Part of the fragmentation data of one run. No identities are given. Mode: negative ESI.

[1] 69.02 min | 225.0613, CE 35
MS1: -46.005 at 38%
# m/z (Th);relative abundance
165.079;10
179.025;100
181.030;6
197.016;2
207.026;84
209.008;7
209.925;3

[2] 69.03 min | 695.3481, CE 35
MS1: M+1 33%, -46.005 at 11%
# m/z (Th);relative abundance
277.223;10
336.208;7
397.270;10
473.315;6
483.530;7
597.504;12
623.458;6
631.076;33
641.011;6
649.203;100
651.200;79
663.459;14
677.443;26
678.213;9

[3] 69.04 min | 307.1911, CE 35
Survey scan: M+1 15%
# m/z (Th);relative abundance
183.149;2
185.176;4
235.129;9
237.220;7
249.154;4
263.110;3
289.215;100

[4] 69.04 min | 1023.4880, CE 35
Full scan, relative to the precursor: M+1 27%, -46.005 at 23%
# m/z (Th);relative abundance
447.077;45
716.777;31
756.749;19
792.778;11
845.291;22
876.817;13
891.562;6
964.765;13
1005.296;100
1006.015;32

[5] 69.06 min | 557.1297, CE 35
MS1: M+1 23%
# m/z (Th);relative abundance
445.109;3
471.206;4
513.256;100
521.128;2
539.325;5

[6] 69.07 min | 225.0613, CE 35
# m/z (Th);relative abundance
82.889;2
165.005;5
179.045;100
181.050;9
195.075;3
197.117;4
207.013;90
209.153;4
209.984;2

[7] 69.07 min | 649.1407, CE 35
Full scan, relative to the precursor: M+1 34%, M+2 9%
# m/z (Th);relative abundance
330.301;7
397.249;13
415.266;7
449.032;5
458.075;9
508.023;4
545.411;6
595.754;7
596.623;22
604.277;14
605.602;28
606.359;100
613.550;7
632.367;8

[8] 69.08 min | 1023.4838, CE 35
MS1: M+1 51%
# m/z (Th);relative abundance
639.337;53
698.729;37
715.050;38
720.116;39
773.646;30
798.309;31
919.618;45
935.784;26
961.821;18
987.341;17
1005.417;100
1008.616;15

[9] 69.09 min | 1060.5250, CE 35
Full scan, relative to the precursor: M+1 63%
# m/z (Th);relative abundance
306.017;100
575.179;14
869.672;17
914.797;19
931.541;72
980.572;51
998.483;16
999.613;41
1006.228;42
1013.833;13
1024.624;28
1042.328;71
1042.972;24
1043.815;14

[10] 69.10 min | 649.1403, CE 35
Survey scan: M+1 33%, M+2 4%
# m/z (Th);relative abundance
403.312;2
425.066;3
467.313;5
487.508;3
490.230;2
595.113;3
595.713;3
603.571;3
605.334;100
613.338;6
621.498;3
630.887;4
631.517;4

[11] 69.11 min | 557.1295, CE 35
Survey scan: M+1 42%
# m/z (Th);relative abundance
349.111;3
471.323;4
513.120;100
538.611;3
539.445;5

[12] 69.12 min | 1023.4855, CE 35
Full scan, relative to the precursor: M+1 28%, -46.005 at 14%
# m/z (Th);relative abundance
449.261;32
620.393;44
702.477;100
716.520;46
726.897;32
727.930;46
825.532;80
900.904;73
937.237;74
952.481;57
955.953;32
988.567;44
1005.521;37
1008.582;82

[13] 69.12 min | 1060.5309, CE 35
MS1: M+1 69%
# m/z (Th);relative abundance
306.235;100
403.183;8
751.505;16
913.395;5
914.224;6
931.568;18
946.496;11
980.528;10
996.491;23
998.722;5
1014.730;13
1024.737;34
1041.604;31
1042.564;43

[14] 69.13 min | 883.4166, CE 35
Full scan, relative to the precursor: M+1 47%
# m/z (Th);relative abundance
305.944;37
503.208;17
581.563;21
638.962;40
676.225;20
707.142;22
782.775;19
787.106;18
799.792;71
805.834;45
832.037;32
837.435;100
839.488;43
864.865;46

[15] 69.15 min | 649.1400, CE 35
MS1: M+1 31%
# m/z (Th);relative abundance
313.232;3
505.264;3
509.466;2
533.214;2
540.965;4
585.380;3
595.443;10
603.017;8
605.245;100
613.212;5
631.315;4
634.256;2

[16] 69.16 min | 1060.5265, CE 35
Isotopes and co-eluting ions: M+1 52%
# m/z (Th);relative abundance
306.292;36
374.250;24
532.355;12
667.151;18
787.519;8
931.476;12
958.308;7
967.164;22
998.436;39
1012.407;27
1014.143;6
1016.445;13
1024.554;21
1042.462;100

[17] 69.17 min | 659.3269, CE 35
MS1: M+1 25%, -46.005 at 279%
# m/z (Th);relative abundance
495.464;36
555.060;60
571.707;27
572.922;49
585.353;38
587.335;36
590.784;62
596.211;47
609.427;28
615.388;25
616.207;44
627.340;100
641.251;30
643.346;40

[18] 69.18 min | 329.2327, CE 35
# m/z (Th);relative abundance
166.914;3
171.053;17
197.191;4
201.226;9
211.193;5
213.155;8
229.186;4
275.254;2
285.308;5
291.210;4
293.352;30
309.228;12
311.333;100

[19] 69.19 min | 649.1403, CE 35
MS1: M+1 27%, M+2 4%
# m/z (Th);relative abundance
307.033;3
371.121;2
397.322;4
421.264;2
435.530;2
595.332;10
605.232;100
613.006;5
631.322;6

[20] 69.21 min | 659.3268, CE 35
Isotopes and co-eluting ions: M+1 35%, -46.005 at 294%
# m/z (Th);relative abundance
352.224;28
381.214;19
539.251;15
587.261;15
591.378;16
595.818;16
596.732;15
612.934;44
615.947;47
623.422;41
627.293;100
629.253;29
637.339;16
641.220;38

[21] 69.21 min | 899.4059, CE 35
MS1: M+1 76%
# m/z (Th);relative abundance
502.350;6
575.279;3
623.209;2
667.306;7
733.910;3
734.577;9
742.601;2
797.779;3
807.057;2
814.667;3
821.411;100
855.413;3
865.671;13
881.487;9

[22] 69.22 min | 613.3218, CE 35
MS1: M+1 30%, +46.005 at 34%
# m/z (Th);relative abundance
211.209;5
235.128;4
431.306;15
483.360;7
528.922;3
530.944;6
555.639;7
570.336;10
571.569;9
574.660;5
578.168;4
582.643;4
595.464;23
596.496;100

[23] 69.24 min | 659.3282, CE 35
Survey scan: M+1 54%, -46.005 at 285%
# m/z (Th);relative abundance
232.826;13
427.264;17
497.399;18
524.785;18
535.391;13
538.519;22
565.278;16
575.146;19
590.790;34
597.438;21
613.384;46
615.557;100
627.446;96
641.146;78

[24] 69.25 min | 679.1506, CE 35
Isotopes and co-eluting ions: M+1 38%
# m/z (Th);relative abundance
389.685;3
411.388;4
471.367;3
601.708;4
602.611;2
603.432;2
632.872;2
633.561;2
635.320;100
646.512;2
657.448;2
660.608;2
661.748;3

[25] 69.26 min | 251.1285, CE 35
# m/z (Th);relative abundance
91.127;4
111.978;100
112.979;94
160.913;8
163.097;7
189.231;10
191.149;3
193.178;32
205.054;5
207.185;20
221.001;4
223.088;23
233.134;58
236.253;4

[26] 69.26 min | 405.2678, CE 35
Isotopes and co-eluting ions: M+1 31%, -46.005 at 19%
# m/z (Th);relative abundance
247.049;2
341.259;23
343.225;2
359.266;100
387.342;19

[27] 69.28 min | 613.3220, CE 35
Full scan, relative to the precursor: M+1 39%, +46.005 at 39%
# m/z (Th);relative abundance
211.106;4
377.399;3
447.229;2
569.399;8
595.352;100

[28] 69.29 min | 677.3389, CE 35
# m/z (Th);relative abundance
321.074;24
329.135;30
401.045;30
435.170;44
437.247;30
449.327;76
459.297;34
593.120;61
613.084;47
617.308;47
623.447;92
630.890;92
633.175;100
659.325;65

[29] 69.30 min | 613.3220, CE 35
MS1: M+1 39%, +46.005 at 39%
# m/z (Th);relative abundance
183.102;5
253.187;6
359.436;13
360.370;3
377.464;3
447.409;4
451.418;4
459.366;3
526.449;4
540.549;4
569.518;6
570.475;11
595.417;100
596.409;96

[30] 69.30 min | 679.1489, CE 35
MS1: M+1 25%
# m/z (Th);relative abundance
347.227;3
423.477;3
522.666;2
543.471;2
588.752;2
605.560;3
616.614;3
617.463;3
633.121;6
635.265;100
636.330;2
641.054;3
647.328;3
661.379;3

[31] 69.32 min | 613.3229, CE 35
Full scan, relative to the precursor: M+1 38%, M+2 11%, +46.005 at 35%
# m/z (Th);relative abundance
211.037;2
296.325;2
359.342;8
431.393;7
449.251;5
569.397;16
583.584;3
595.426;100

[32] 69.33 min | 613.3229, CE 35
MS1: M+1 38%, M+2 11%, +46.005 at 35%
# m/z (Th);relative abundance
211.130;4
311.239;5
349.191;4
359.287;11
377.434;10
420.221;8
450.240;7
541.941;4
552.176;4
565.558;5
569.514;9
570.376;17
595.508;94
596.463;100

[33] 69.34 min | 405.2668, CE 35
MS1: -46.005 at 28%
# m/z (Th);relative abundance
341.251;26
359.201;100
361.098;6
387.148;12

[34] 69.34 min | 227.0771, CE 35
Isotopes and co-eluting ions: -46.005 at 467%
# m/z (Th);relative abundance
181.120;100
183.048;9
207.059;15
209.094;15

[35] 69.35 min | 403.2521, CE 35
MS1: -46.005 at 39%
# m/z (Th);relative abundance
153.090;3
213.037;5
247.157;3
307.179;4
321.273;3
339.391;100
343.187;5
349.303;3
357.066;98
363.032;6
367.233;10
375.421;6
385.216;40
399.168;8

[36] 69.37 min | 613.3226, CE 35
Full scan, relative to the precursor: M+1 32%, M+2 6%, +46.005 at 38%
# m/z (Th);relative abundance
211.025;3
243.036;3
295.312;3
359.226;5
447.212;6
517.726;2
537.562;3
569.254;10
595.371;100

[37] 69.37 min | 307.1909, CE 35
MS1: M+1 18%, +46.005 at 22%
# m/z (Th);relative abundance
163.062;3
185.096;17
211.269;2
221.204;3
235.167;14
237.257;48
263.164;3
289.240;100

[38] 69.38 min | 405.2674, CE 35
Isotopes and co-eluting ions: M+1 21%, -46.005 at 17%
# m/z (Th);relative abundance
341.330;23
359.276;100
361.295;3
368.945;5
387.053;4
387.704;4

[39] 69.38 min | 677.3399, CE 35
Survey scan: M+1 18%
# m/z (Th);relative abundance
271.279;21
321.066;24
323.116;33
381.175;21
421.445;20
440.333;19
479.529;21
529.374;35
551.146;30
584.582;36
590.858;46
633.415;100
645.257;31
660.232;30

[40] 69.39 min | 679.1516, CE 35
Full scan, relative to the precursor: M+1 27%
# m/z (Th);relative abundance
329.240;2
559.652;4
594.387;2
602.567;6
605.183;2
634.592;7
635.319;100
661.020;5

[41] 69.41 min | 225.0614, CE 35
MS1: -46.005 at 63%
# m/z (Th);relative abundance
165.164;4
179.086;74
181.209;10
204.965;3
207.028;100
209.048;9

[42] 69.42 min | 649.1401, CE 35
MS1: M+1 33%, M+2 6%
# m/z (Th);relative abundance
221.202;4
247.229;5
392.977;5
574.557;7
587.763;10
589.636;6
595.496;16
596.544;9
603.601;6
604.510;7
606.342;100
613.564;7
617.088;5
632.537;6

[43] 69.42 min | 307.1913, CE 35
# m/z (Th);relative abundance
163.119;4
209.159;5
235.205;24
237.196;31
249.181;2
261.063;3
263.258;3
271.216;2
289.277;100

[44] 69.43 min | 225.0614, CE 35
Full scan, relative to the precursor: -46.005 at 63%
# m/z (Th);relative abundance
181.084;100
183.095;6
207.117;10
209.167;8

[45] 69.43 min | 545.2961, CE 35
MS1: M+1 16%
# m/z (Th);relative abundance
207.082;33
269.163;55
270.144;28
373.000;26
387.340;47
432.226;20
461.054;22
481.026;100
500.443;62
501.463;19
509.524;59
515.602;22
516.342;29
527.348;28

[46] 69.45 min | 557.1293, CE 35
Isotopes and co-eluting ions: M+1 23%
# m/z (Th);relative abundance
349.086;4
513.177;100

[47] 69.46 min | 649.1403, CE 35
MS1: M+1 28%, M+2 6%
# m/z (Th);relative abundance
541.004;12
566.190;15
568.903;16
595.421;35
596.664;16
604.337;18
606.160;100
606.923;11
612.139;16
613.235;31
614.520;14
617.234;17
631.723;41
632.501;10

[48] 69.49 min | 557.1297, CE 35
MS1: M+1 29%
# m/z (Th);relative abundance
471.379;5
511.026;2
513.138;100

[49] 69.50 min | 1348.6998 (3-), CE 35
# m/z (Th);relative abundance
500.961;100
722.284;29
1273.690;60
1285.941;21
1321.242;29

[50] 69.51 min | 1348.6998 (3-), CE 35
# m/z (Th);relative abundance
1305.138;100

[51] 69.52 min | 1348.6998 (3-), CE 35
# m/z (Th);relative abundance
762.021;13
997.304;40
1172.690;91
1304.979;100
1327.417;39
1330.693;54
1765.994;45

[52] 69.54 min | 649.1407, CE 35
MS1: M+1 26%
# m/z (Th);relative abundance
290.070;2
311.253;2
345.217;2
484.444;2
573.272;3
595.489;12
605.355;100
613.306;9
631.507;3

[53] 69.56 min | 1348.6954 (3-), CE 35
# m/z (Th);relative abundance
1313.747;100
1485.915;35

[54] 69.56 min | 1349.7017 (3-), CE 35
# m/z (Th);relative abundance
991.609;6
1174.239;100
1187.827;25

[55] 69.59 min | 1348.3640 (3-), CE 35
# m/z (Th);relative abundance
1093.091;100

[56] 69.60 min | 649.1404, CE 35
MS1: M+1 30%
# m/z (Th);relative abundance
359.391;2
515.849;2
585.367;3
595.480;17
605.260;100
613.328;10
616.334;4
617.204;5
631.428;9

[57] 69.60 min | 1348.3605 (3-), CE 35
# m/z (Th);relative abundance
1331.352;100

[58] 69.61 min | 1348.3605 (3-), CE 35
# m/z (Th);relative abundance
903.760;72
1260.454;100
1330.503;100

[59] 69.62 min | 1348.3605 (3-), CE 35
# m/z (Th);relative abundance
1158.906;96
1279.934;100
1293.293;20
1331.220;42

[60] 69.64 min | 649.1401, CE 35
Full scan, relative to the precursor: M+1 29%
# m/z (Th);relative abundance
401.886;5
408.852;2
481.277;4
565.146;2
572.208;4
580.964;4
585.432;3
595.442;19
599.196;3
603.226;11
605.334;100
613.302;14
615.944;2
617.498;5

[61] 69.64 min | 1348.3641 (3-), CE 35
# m/z (Th);relative abundance
562.523;84
871.107;21
1017.285;40
1260.148;100
1305.723;83
1313.795;42
1351.148;61

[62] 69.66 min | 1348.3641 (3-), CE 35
# m/z (Th);relative abundance
983.568;100

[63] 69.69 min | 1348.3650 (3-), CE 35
# m/z (Th);relative abundance
1001.190;64
1189.212;100
1255.401;26
1305.820;19
1320.333;63
1321.852;12

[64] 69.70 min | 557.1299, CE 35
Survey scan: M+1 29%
# m/z (Th);relative abundance
433.939;3
471.477;3
495.439;3
513.197;100
538.339;3
539.281;4

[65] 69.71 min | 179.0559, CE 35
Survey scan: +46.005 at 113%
# m/z (Th);relative abundance
88.992;14
107.045;5
117.034;11
118.934;9
124.986;6
131.097;6
135.010;6
137.086;6
143.088;11
148.999;4
150.922;20
158.949;8
161.012;100
164.066;97

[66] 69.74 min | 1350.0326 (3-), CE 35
# m/z (Th);relative abundance
1162.539;5
1320.297;6
1325.719;34
1580.025;100

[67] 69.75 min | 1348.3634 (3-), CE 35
# m/z (Th);relative abundance
912.990;16
1104.263;14
1287.700;100

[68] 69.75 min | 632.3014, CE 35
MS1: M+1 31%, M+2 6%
# m/z (Th);relative abundance
179.066;3
210.048;4
254.075;23
272.180;100
359.383;17
613.351;3

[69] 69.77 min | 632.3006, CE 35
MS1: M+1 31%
# m/z (Th);relative abundance
210.093;7
254.156;24
272.087;100
306.283;6
359.323;20
503.366;7
614.309;3

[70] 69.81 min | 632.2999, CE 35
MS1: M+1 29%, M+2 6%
# m/z (Th);relative abundance
179.133;4
209.985;8
254.123;24
272.197;100
359.317;12
503.201;2
558.683;2
613.554;3
614.387;2

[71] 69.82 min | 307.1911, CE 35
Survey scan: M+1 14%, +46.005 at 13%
# m/z (Th);relative abundance
121.070;6
185.096;26
209.072;8
211.156;6
235.134;59
271.091;4
289.215;100

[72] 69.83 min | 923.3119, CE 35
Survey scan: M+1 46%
# m/z (Th);relative abundance
352.106;3
371.338;2
388.979;4
551.358;4
727.319;100
781.535;3
875.355;9
905.013;12
905.750;2

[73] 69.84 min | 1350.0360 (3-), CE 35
# m/z (Th);relative abundance
585.586;57
846.571;63
1211.627;39
1321.559;88
1812.127;100

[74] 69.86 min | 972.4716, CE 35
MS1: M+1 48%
# m/z (Th);relative abundance
272.154;3
288.202;11
306.072;100
413.686;3
416.245;3
458.287;5
661.348;4
730.320;3
838.390;4
840.465;4
843.387;7
927.392;3
954.094;6
954.744;49

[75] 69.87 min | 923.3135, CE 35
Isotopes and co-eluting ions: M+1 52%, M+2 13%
# m/z (Th);relative abundance
371.204;3
533.168;3
551.117;4
709.485;2
725.248;5
727.285;100
781.270;13
875.367;9
892.557;3
905.153;9

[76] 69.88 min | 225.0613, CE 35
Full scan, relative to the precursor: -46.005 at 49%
# m/z (Th);relative abundance
164.019;2
164.973;2
179.057;92
181.065;13
194.983;3
205.034;3
207.129;100

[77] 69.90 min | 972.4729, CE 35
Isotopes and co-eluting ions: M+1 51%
# m/z (Th);relative abundance
272.309;2
288.090;11
306.126;100
843.353;2
886.319;3
927.930;3
954.335;14

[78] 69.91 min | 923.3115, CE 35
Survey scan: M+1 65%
# m/z (Th);relative abundance
487.299;2
501.235;2
533.262;3
551.341;4
727.249;100
781.417;7
875.174;7
905.214;9

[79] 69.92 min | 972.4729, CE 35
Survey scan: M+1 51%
# m/z (Th);relative abundance
273.220;8
287.952;8
306.084;100
307.083;30
643.806;8
667.121;3
731.689;4
779.327;4
781.372;5
858.688;3
869.068;6
927.230;4
929.453;3
955.368;44

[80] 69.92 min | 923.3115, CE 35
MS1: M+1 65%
# m/z (Th);relative abundance
551.296;3
552.344;3
578.204;3
727.268;56
728.257;100
781.305;2
782.319;2
837.735;4
875.286;4
876.602;7
905.131;4
906.341;21

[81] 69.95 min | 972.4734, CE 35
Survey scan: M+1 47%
# m/z (Th);relative abundance
272.116;3
288.108;8
306.087;100
843.451;5
925.606;3
948.622;2
954.440;23

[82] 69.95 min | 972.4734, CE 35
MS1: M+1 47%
# m/z (Th);relative abundance
288.036;7
306.136;100
307.266;44
543.674;3
807.625;8
847.137;5
870.342;3
929.511;7
945.979;9
953.782;2
954.445;7
955.456;20

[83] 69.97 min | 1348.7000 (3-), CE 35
# m/z (Th);relative abundance
506.513;49
668.304;39
1254.641;100

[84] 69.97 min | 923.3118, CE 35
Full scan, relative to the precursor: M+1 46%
# m/z (Th);relative abundance
501.017;5
533.316;4
551.334;4
709.393;7
726.682;12
727.333;96
728.194;100
781.106;6
782.282;6
876.276;10
888.559;4
904.739;6
905.840;27
906.618;6

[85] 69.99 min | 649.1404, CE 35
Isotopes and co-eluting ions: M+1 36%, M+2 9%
# m/z (Th);relative abundance
397.273;9
466.370;3
473.660;3
585.318;2
586.784;3
595.512;3
605.296;100
613.301;5
631.348;3

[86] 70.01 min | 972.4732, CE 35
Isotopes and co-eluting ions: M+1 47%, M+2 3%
# m/z (Th);relative abundance
306.068;100
306.956;8
311.198;5
429.516;3
510.179;3
647.411;9
704.514;2
844.494;3
910.514;3
927.236;2
955.289;36

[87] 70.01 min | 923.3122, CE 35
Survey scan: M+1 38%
# m/z (Th);relative abundance
515.517;3
551.398;2
552.339;3
727.269;94
728.279;100
781.072;2
782.378;3
875.114;2
876.122;6
905.146;7
906.129;5

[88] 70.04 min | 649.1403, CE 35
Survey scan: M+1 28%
# m/z (Th);relative abundance
397.223;10
415.203;6
490.554;3
509.487;4
527.705;3
553.473;4
573.584;3
586.390;3
587.483;6
595.363;4
605.244;100
613.153;3
622.901;3
631.465;6

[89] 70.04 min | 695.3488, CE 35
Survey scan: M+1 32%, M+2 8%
# m/z (Th);relative abundance
256.135;3
333.030;2
397.309;11
401.475;3
404.120;2
480.948;3
579.577;2
593.267;3
611.430;4
615.887;5
631.169;20
638.597;3
649.306;100
677.476;4

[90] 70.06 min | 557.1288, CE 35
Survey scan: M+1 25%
# m/z (Th);relative abundance
497.682;2
513.155;100

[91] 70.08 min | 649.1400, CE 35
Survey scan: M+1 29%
# m/z (Th);relative abundance
305.007;5
309.188;7
397.269;13
415.389;8
486.461;3
525.479;5
545.497;5
587.516;11
595.343;5
605.204;100
613.240;12
616.751;3
630.719;7
631.454;3

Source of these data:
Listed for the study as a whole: Petroselinum crispum, blank sample
Instrument: LTQ-FT (Thermo Fisher Scientific)
Sample: organism: Petroselinum crispum; cultivar: Paramount; tissue: shoot; treatment: cultivation shelf grown
Dataset: LC-MS analysis of parsley
